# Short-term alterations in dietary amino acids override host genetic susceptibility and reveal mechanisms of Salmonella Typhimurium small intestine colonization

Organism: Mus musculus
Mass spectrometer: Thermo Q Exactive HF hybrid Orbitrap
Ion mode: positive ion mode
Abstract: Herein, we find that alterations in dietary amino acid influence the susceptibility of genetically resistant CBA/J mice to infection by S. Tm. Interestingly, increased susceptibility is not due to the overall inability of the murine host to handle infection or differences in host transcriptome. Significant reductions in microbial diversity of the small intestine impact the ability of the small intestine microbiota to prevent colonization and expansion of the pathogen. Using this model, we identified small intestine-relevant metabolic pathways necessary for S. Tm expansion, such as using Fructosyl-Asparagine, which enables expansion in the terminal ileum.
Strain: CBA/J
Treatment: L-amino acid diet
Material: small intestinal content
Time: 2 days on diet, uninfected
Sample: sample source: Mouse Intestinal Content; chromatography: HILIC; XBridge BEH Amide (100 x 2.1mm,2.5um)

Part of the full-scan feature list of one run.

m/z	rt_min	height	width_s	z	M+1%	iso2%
254.1110	7.15	8.5e5	4	-	-	-
331.1973	7.15	8.3e5	8	1	18	-
493.2377	7.15	7.8e5	5	-	-	-
695.8973	7.15	7.4e5	5	-	-	-
132.0656	7.15	2.4e6	4	1	6	-
294.1003	7.15	2.3e6	12	1	15	-
492.2385	7.15	7.3e5	4	-	-	-
118.0861	7.16	1.2e6	50	-	-	-
644.3360	7.16	1.0e6	4	-	-	-
705.4288	7.16	9.3e5	4	1	35	-
619.3593	7.16	8.6e5	4	1	34	-
472.2596	7.16	7.6e5	5	-	-	-
418.2294	7.16	6.3e5	8	-	-	-
557.1587	7.16	6.3e5	4	-	-	-
269.1243	7.16	8.1e5	4	-	-	-
314.1707	7.17	1.2e6	16	-	-	-
737.4193	7.17	5.3e5	4	-	-	-
402.2345	7.18	1.7e6	4	1	19	-
401.3120	7.18	1.6e6	5	1	21	-
444.3177	7.18	8.3e5	4	-	-	-
662.3980	7.18	4.1e6	4	1	36	7
840.5183	7.18	3.7e6	5	1	43	11
851.7105	7.18	1.1e6	4	-	-	-
311.1235	7.18	1.1e6	4	1	16	-
393.2493	7.18	9.5e5	4	1	23	-
389.2027	7.18	8.6e5	14	1	22	-
732.3994	7.18	6.0e5	5	-	-	-
851.4596	7.19	9.8e5	6	2	86	-
655.8658	7.19	5.6e5	4	2	75	-
342.1563	7.19	3.6e6	5	1	19	-
74.0964	7.19	3.3e6	6	-	-	-
709.9395	7.19	1.2e6	4	2	97	-
420.7627	7.19	1.1e6	5	2	46	-
288.1551	7.19	8.7e5	11	1	17	-
621.2976	7.19	8.6e5	6	1	28	-
259.0924	7.19	6.9e5	7	1	12	-
84.0812	7.19	6.7e5	5	-	-	-
851.2089	7.19	6.4e5	5	1	69	-
589.3454	7.19	5.7e5	4	1	29	-
331.7025	7.19	1.1e6	4	-	-	-
430.3022	7.20	2.1e6	6	1	23	-
313.1142	7.20	1.7e6	7	-	-	-
247.1288	7.21	7.5e5	5	-	-	-
611.8100	7.21	6.8e5	5	-	-	-
373.2807	7.21	2.7e6	5	1	20	-
357.2129	7.21	1.0e6	6	1	22	-
303.1661	7.22	3.1e6	5	1	13	-
198.0873	7.22	2.7e6	5	-	-	-
74.0964	7.23	3.5e6	6	-	-	-
303.1450	7.23	2.6e6	5	-	-	-
132.1019	7.23	6.8e5	44	-	-	-
700.4598	7.23	5.3e5	7	-	-	-
640.4388	7.23	3.8e6	5	1	36	7
614.8517	7.23	9.0e5	5	2	70	-
280.1296	7.24	7.4e5	1	-	-	-
374.2032	7.25	7.3e5	23	-	-	-
318.1658	7.25	2.2e6	8	-	-	-
348.1762	7.25	1.7e6	6	1	17	-
304.1500	7.25	1.0e6	6	1	13	-
449.2239	7.26	2.4e6	5	-	-	-
375.1872	7.26	2.3e6	6	-	-	-
407.2650	7.26	1.1e6	9	-	-	-
771.4716	7.27	5.9e5	5	1	46	-
280.1298	7.27	7.0e5	5	-	-	-
169.0972	7.28	1.1e6	11	-	-	-
470.3335	7.29	1.4e6	7	1	25	-
330.1657	7.29	1.0e6	7	1	17	-
260.1604	7.30	2.3e6	5	1	11	-
563.3163	7.30	9.2e5	5	2	51	-
336.2258	7.30	8.7e5	5	2	51	-
741.4864	7.31	6.2e5	6	1	43	-
485.2352	7.31	5.3e5	5	1	23	-
320.1814	7.32	5.5e5	6	-	-	-
716.4119	7.32	1.2e6	7	1	38	8
391.2184	7.32	1.2e6	5	-	-	-
745.4461	7.32	1.0e6	4	2	82	-
889.4605	7.32	5.8e5	5	-	-	-
557.4019	7.33	6.1e5	5	-	-	-
496.2875	7.33	6.7e5	14	-	-	-
359.2650	7.33	2.9e6	7	1	19	-
561.3427	7.33	9.7e5	5	-	-	-
888.9592	7.33	6.5e5	5	1	46	-
244.1292	7.34	1.1e6	11	-	-	-
688.3622	7.34	1.2e6	5	1	31	-
486.3397	7.35	6.3e5	9	1	29	-
501.3394	7.35	6.3e5	6	1	31	-
296.1241	7.36	6.2e5	5	-	-	-
419.2133	7.36	7.6e5	7	-	-	-
74.0964	7.37	3.7e6	12	-	-	-
670.3337	7.37	7.6e5	6	-	-	-
587.4125	7.38	1.9e6	5	1	32	6
316.1502	7.38	2.2e6	5	1	15	-
343.1974	7.38	6.0e5	7	-	-	-
161.0921	7.39	2.0e6	5	1	8	-
280.1480	7.39	6.2e5	5	-	-	-
216.1231	7.39	7.8e5	16	1	20	-
588.8709	7.40	8.4e5	8	2	66	-
667.2931	7.40	7.0e5	5	-	-	-
340.1978	7.40	6.8e5	19	-	-	-
438.7503	7.40	1.7e6	5	2	44	-
531.2772	7.40	8.6e5	6	-	-	-
244.1179	7.41	1.0e6	23	-	-	-
458.3083	7.41	7.9e5	10	-	-	-
278.1160	7.41	6.2e5	2	-	-	-
344.1338	7.41	1.3e6	28	1	18	-
876.4933	7.41	1.2e6	4	1	45	12
559.3561	7.41	6.6e5	4	1	33	-
234.1336	7.41	6.4e5	20	-	-	-
618.3085	7.42	7.2e5	6	1	37	-
457.2403	7.42	5.7e5	7	-	-	-
402.2346	7.42	5.3e5	4	1	21	-
233.1132	7.42	1.4e6	5	-	-	-
818.9235	7.42	7.6e5	4	1	24	-
232.1292	7.42	6.1e5	4	-	-	-
444.3179	7.43	1.3e6	7	1	23	-
331.1973	7.43	7.9e5	5	-	-	-
303.1661	7.43	1.4e6	4	1	16	-
70.0332	7.43	7.3e5	24	-	-	-
276.1555	7.43	1.0e6	8	-	-	-
977.0784	7.43	9.6e5	4	2	75	-
818.4220	7.43	6.9e5	5	-	-	-
460.2400	7.43	6.1e5	6	-	-	-
489.2820	7.43	5.8e5	4	-	-	-
506.2279	7.43	5.7e5	6	-	-	-
112.0504	7.44	3.1e6	2	-	-	-
798.5080	7.44	9.1e5	4	1	37	-
418.2294	7.44	6.4e5	9	1	19	-
238.0743	7.44	5.5e5	8	-	-	-
967.0902	7.45	3.2e6	5	1	14	-
278.1143	7.45	7.0e5	3	-	-	-
738.3419	7.45	5.4e5	5	-	-	-
370.7278	7.45	2.2e6	6	2	37	-
333.1766	7.45	2.1e6	7	-	-	-
967.5915	7.45	1.3e6	4	1	12	-
216.1231	7.45	1.0e6	9	-	-	-
680.3503	7.45	7.3e5	6	2	74	-
84.0448	7.45	6.0e5	6	-	-	-
740.4484	7.46	1.4e6	6	1	41	-
288.1551	7.46	1.1e6	5	1	18	-
644.3476	7.46	7.1e5	5	1	43	-
336.0953	7.46	6.0e5	5	-	-	-
245.1132	7.46	3.0e6	5	-	-	-
902.4639	7.46	7.8e5	5	2	89	-
362.1919	7.46	6.4e5	5	-	-	-
205.1184	7.47	1.1e6	4	-	-	-
280.1481	7.47	6.6e5	3	-	-	-
280.1298	7.47	1.2e6	5	1	23	-
344.0616	7.47	1.0e6	6	-	-	-
148.0427	7.47	7.6e5	5	-	-	-
522.2295	7.47	6.7e5	5	1	24	-
323.0830	7.47	1.1e6	5	-	-	-
280.1477	7.47	6.5e5	2	-	-	-
250.1752	7.48	1.0e6	7	-	-	-
404.2138	7.48	6.3e5	9	-	-	-
228.0978	7.48	5.7e5	40	-	-	-
601.2115	7.49	1.4e6	5	1	26	-
643.1519	7.49	6.8e5	4	1	25	-
588.2986	7.49	1.4e6	5	1	28	-
599.1958	7.49	1.1e6	5	1	22	-
345.1879	7.49	1.1e6	5	1	19	-
278.1322	7.50	6.6e5	9	-	-	-
389.2027	7.50	5.6e5	4	-	-	-
249.6735	7.50	4.2e6	7	-	-	-
719.4194	7.50	1.7e6	4	1	42	7
887.0163	7.50	1.7e6	5	2	81	-
430.3023	7.50	9.5e5	5	1	24	-
644.3720	7.50	9.3e5	5	1	32	-
278.1154	7.50	8.5e5	1	-	-	-
261.1162	7.51	2.1e6	27	-	-	-
329.1817	7.51	8.0e5	5	-	-	-
530.3295	7.51	1.0e6	5	1	30	-
667.3592	7.51	5.3e5	4	2	80	-
334.1606	7.51	1.1e6	5	1	14	-
687.4398	7.51	6.1e5	4	-	-	-
1033.2348	7.52	1.2e6	4	3	164	-
1034.2377	7.52	9.1e5	3	-	-	-
761.8984	7.52	1.2e6	5	-	-	-
617.3265	7.52	6.7e5	6	2	60	-
74.0964	7.53	3.2e6	2	-	-	-
520.2612	7.53	2.2e6	5	-	-	-
521.2928	7.53	1.1e6	4	1	15	-
579.2369	7.53	6.5e5	8	-	-	-
316.1501	7.53	7.2e5	4	-	-	-
377.2028	7.53	6.5e5	7	-	-	-
555.2205	7.53	5.9e5	4	-	-	-
533.2386	7.54	1.4e6	5	1	30	-
762.4000	7.54	1.1e6	5	2	49	-
726.4578	7.54	8.3e5	4	2	80	-
289.1503	7.54	6.8e5	6	-	-	-
603.3094	7.54	6.7e5	5	-	-	-
446.2555	7.54	5.8e5	5	2	52	-
405.2276	7.55	8.2e5	4	1	19	-
306.1658	7.55	8.0e5	5	-	-	-
421.2554	7.55	7.8e5	5	1	29	-
391.2368	7.55	5.3e5	5	-	-	-
280.1276	7.56	1.4e6	23	-	-	-
310.1395	7.56	1.3e6	5	-	-	-
768.3403	7.56	6.8e5	5	1	38	-
439.1821	7.56	6.2e5	5	-	-	-
462.2014	7.56	5.5e5	4	1	23	-
831.4928	7.56	2.8e6	4	1	43	-
401.2869	7.56	1.9e6	5	1	26	-
693.9263	7.56	1.8e6	4	2	68	-
375.1872	7.56	6.3e5	8	-	-	-
502.3237	7.56	6.3e5	8	-	-	-
531.3499	7.57	7.6e5	5	-	-	-
242.1022	7.57	5.7e5	22	-	-	-
474.3285	7.58	7.3e5	5	1	30	-
419.2434	7.58	6.6e5	4	1	21	-
460.3127	7.58	1.8e6	6	1	25	-
246.1448	7.58	1.3e6	4	1	13	-
887.9533	7.58	6.4e5	5	2	108	-
671.8040	7.58	7.3e5	4	2	78	-
189.1346	7.59	3.3e6	5	1	8	-
532.1438	7.59	1.5e6	5	1	22	-
312.1268	7.59	5.3e5	5	-	-	-
320.1814	7.60	6.0e5	7	1	23	-
278.1328	7.60	5.5e5	2	-	-	-
311.1236	7.61	3.4e6	5	-	-	-
323.0637	7.61	8.1e5	7	-	-	-
492.2928	7.61	6.0e5	5	1	26	-
488.2905	7.62	6.9e5	7	1	24	-
522.3034	7.62	1.3e6	5	1	26	-
499.3055	7.63	9.7e5	6	2	52	-
232.1180	7.64	8.5e5	28	-	-	-
269.1608	7.64	4.2e6	6	1	14	-
448.2400	7.65	1.0e6	5	1	23	-
191.1027	7.65	1.4e6	4	1	9	-
840.5299	7.65	6.6e5	5	1	50	12
218.1249	7.66	2.3e6	5	-	-	-
231.0976	7.67	6.7e5	5	-	-	-
513.8128	7.67	6.8e5	6	2	56	-
458.3084	7.68	3.9e6	5	1	20	-
152.0567	7.68	2.1e6	5	1	5	-
430.3024	7.68	1.6e6	5	-	-	-
368.1451	7.68	1.0e6	5	1	19	-
423.2600	7.68	9.9e5	5	-	-	-
278.1328	7.68	5.8e5	3	-	-	-
432.2452	7.68	7.9e5	6	1	22	-
406.2554	7.68	5.6e5	5	2	44	-
513.8008	7.69	8.6e5	5	2	55	-
361.1716	7.69	1.8e6	9	1	15	-
74.0964	7.70	3.7e6	19	-	-	-
278.1148	7.70	6.3e5	11	-	-	-
458.3334	7.70	9.7e5	5	1	23	-
361.2079	7.70	5.9e5	5	1	23	-
317.1819	7.71	1.2e6	8	1	16	-
586.3922	7.71	8.1e5	5	1	30	-
521.3082	7.71	7.4e5	5	-	-	-
370.1972	7.71	6.7e5	5	-	-	-
794.4405	7.72	5.8e5	5	-	-	-
322.2124	7.72	6.1e5	5	-	-	-
404.2139	7.72	5.5e5	6	1	19	-
421.2290	7.72	5.4e5	5	-	-	-
367.1499	7.73	6.6e5	6	-	-	-
245.1133	7.73	6.6e5	9	-	-	-
373.2808	7.74	2.0e6	5	1	20	-
247.1401	7.74	1.2e6	6	1	11	-
693.3944	7.74	9.8e5	5	2	79	-
258.1102	7.74	7.2e5	5	-	-	-
393.2494	7.74	1.2e6	5	-	-	-
304.1503	7.74	8.2e5	6	-	-	-
577.2215	7.75	1.5e6	9	1	28	-
360.2372	7.75	7.9e5	5	-	-	-
262.1397	7.75	7.9e5	5	1	13	-
227.1026	7.75	7.1e5	9	1	14	-
584.3239	7.75	2.4e6	6	2	65	-
350.2291	7.75	5.8e5	4	2	44	-
318.1659	7.75	5.7e5	9	-	-	-
389.2029	7.76	1.7e6	5	1	21	-
699.4512	7.76	7.1e5	4	1	33	-
300.1053	7.76	3.6e6	18	1	13	-
286.1509	7.77	9.8e5	5	-	-	-
665.3758	7.77	1.1e6	5	-	-	-
495.7663	7.77	7.9e5	5	2	48	-
812.4801	7.77	6.2e5	6	3	134	-
454.3023	7.79	9.7e5	5	1	26	-
173.0922	7.79	7.3e5	8	-	-	-
227.6549	7.79	7.2e5	4	2	32	-
692.9333	7.79	8.2e5	6	-	-	-
665.8773	7.79	7.8e5	4	2	45	-
516.3141	7.79	7.3e5	5	-	-	-
278.1326	7.79	5.4e5	6	-	-	-
362.2290	7.80	1.0e6	8	2	42	-
148.0605	7.81	3.2e6	1	-	-	-
252.1441	7.81	5.9e5	5	-	-	-
803.3778	7.81	5.8e5	4	1	47	-
692.4317	7.82	1.1e6	5	1	32	-
503.7712	7.82	9.7e5	4	2	46	-
487.3238	7.82	8.9e5	5	-	-	-
572.3304	7.82	7.4e5	4	3	96	-
645.3200	7.82	5.6e5	5	1	30	-
472.7691	7.82	3.9e6	7	1	15	-
274.1395	7.82	9.6e5	12	1	18	-
166.0533	7.83	3.8e6	5	1	8	6
473.2708	7.83	1.9e6	7	-	-	-
944.5305	7.83	7.1e5	7	-	-	-
348.1763	7.83	7.0e5	6	-	-	-
102.0550	7.84	2.8e6	1	-	-	-
147.0723	7.84	8.3e5	3	-	-	-
290.1344	7.85	7.2e5	6	-	-	-
519.2407	7.86	2.5e6	5	1	24	-
549.3426	7.86	6.3e5	4	-	-	-
746.7393	7.86	1.9e6	5	-	-	-
688.4056	7.87	2.8e6	6	-	-	-
169.0583	7.87	1.8e6	8	-	-	-
532.1436	7.87	1.8e6	5	1	22	-
747.0732	7.87	9.2e5	5	-	-	-
390.1981	7.87	7.7e5	14	-	-	-
293.1452	7.87	7.5e5	6	1	18	-
419.1768	7.87	7.0e5	4	-	-	-
219.0975	7.88	1.1e6	5	1	11	-
547.2719	7.88	8.3e5	6	-	-	-
376.1711	7.88	6.0e5	4	-	-	-
522.2684	7.88	9.8e5	4	1	23	-
171.0764	7.88	8.6e5	5	-	-	-
746.0708	7.89	2.3e6	6	3	119	-
201.0869	7.89	1.1e6	5	-	-	-
572.3070	7.89	6.7e5	6	2	76	-
131.0469	7.89	8.5e5	6	-	-	-
101.0710	7.89	2.3e6	6	-	-	-
689.4092	7.89	9.8e5	6	-	-	-
565.1664	7.89	7.8e5	6	1	29	-
941.2098	7.89	6.9e5	4	-	-	-
344.7064	7.89	6.6e5	4	-	-	-
85.0288	7.90	7.4e5	4	-	-	-
131.0339	7.90	6.4e5	5	-	-	-
149.0575	7.91	1.0e6	5	-	-	-
940.8755	7.91	9.6e5	6	-	-	-
342.1558	7.92	1.4e6	5	-	-	-
328.1500	7.92	8.3e5	6	1	16	-
762.9420	7.92	8.0e5	4	2	74	-
326.1819	7.92	7.4e5	6	-	-	-
741.3773	7.92	7.1e5	5	1	34	-
820.0657	7.92	6.9e5	5	3	100	-
322.1871	7.93	2.1e6	5	-	-	-
345.2494	7.93	6.0e5	6	1	23	-
556.8026	7.93	1.6e6	6	1	21	-
289.1503	7.94	7.4e5	6	-	-	-
810.0622	7.94	5.7e5	3	3	139	-
390.1867	7.94	1.1e6	5	1	18	-
649.3786	7.94	8.3e5	4	2	80	-
387.2710	7.95	3.0e6	7	1	20	-
557.3043	7.95	1.0e6	5	-	-	-
302.1344	7.95	5.4e5	6	-	-	-
423.2599	7.95	5.3e5	4	-	-	-
672.3346	7.95	1.6e6	8	1	35	-
266.1232	7.95	9.5e5	4	-	-	-
714.3449	7.95	8.4e5	4	-	-	-
655.3404	7.95	6.3e5	6	-	-	-
719.4243	7.95	6.2e5	3	1	35	-
191.1026	7.96	1.5e6	3	-	-	-
229.1183	7.96	1.4e6	7	-	-	-
522.2925	7.96	1.1e6	4	3	72	-
352.1976	7.96	9.6e5	6	-	-	-
818.4417	7.96	5.3e5	3	-	-	-
287.1170	7.96	3.3e6	4	1	14	6
572.1498	7.96	1.9e6	5	1	23	-
224.1128	7.96	1.3e6	8	1	9	-
469.2403	7.96	8.8e5	4	-	-	-
376.1824	7.96	7.9e5	4	-	-	-
418.2293	7.96	6.7e5	4	1	23	-
488.3076	7.96	5.3e5	9	-	-	-
631.3769	7.96	1.9e6	4	1	36	-
161.1284	7.96	1.2e6	4	-	-	-
832.4172	7.96	1.1e6	4	2	85	-
331.2337	7.96	9.3e5	4	1	17	-
460.3126	7.96	7.8e5	6	1	26	-
810.7306	7.96	6.6e5	3	-	-	-
83.0608	7.96	6.0e5	5	-	-	-
604.8895	7.97	1.3e6	3	2	72	-
258.1015	7.97	1.0e6	1	-	-	-
333.1918	7.97	4.3e6	4	1	19	-
88.0397	7.97	3.8e6	5	1	3	-
622.7984	7.97	1.0e6	3	2	72	-
770.3824	7.97	9.4e5	6	2	80	-
727.8848	7.97	8.9e5	4	2	74	-
464.2614	7.97	7.7e5	4	-	-	-
292.1501	7.97	6.5e5	6	1	16	-
687.4394	7.97	6.4e5	4	1	33	-
319.1610	7.97	6.1e5	7	-	-	-
360.1874	7.97	5.4e5	6	1	29	-
541.3454	7.97	5.4e5	12	1	43	-
374.2031	7.98	3.8e6	5	1	17	-
396.1851	7.98	1.1e6	4	1	22	-
247.0576	7.98	1.0e6	4	-	-	-
714.8460	7.98	5.8e5	4	-	-	-
458.3082	7.98	5.4e5	5	-	-	-
218.1135	7.99	2.2e6	4	1	8	-
681.3837	7.99	6.0e5	5	-	-	-
74.0964	7.99	3.5e6	9	-	-	-
385.2555	8.00	1.4e6	30	-	-	-
303.1449	8.00	1.0e6	5	-	-	-
531.3135	8.00	9.9e5	4	-	-	-
436.2425	8.00	8.3e5	5	2	47	-
104.1070	8.00	3.5e6	6	1	7	-
368.2290	8.00	1.0e6	7	-	-	-
248.1241	8.00	6.2e5	6	-	-	-
259.1070	8.00	1.3e6	5	-	-	-
360.1496	8.00	5.7e5	4	-	-	-
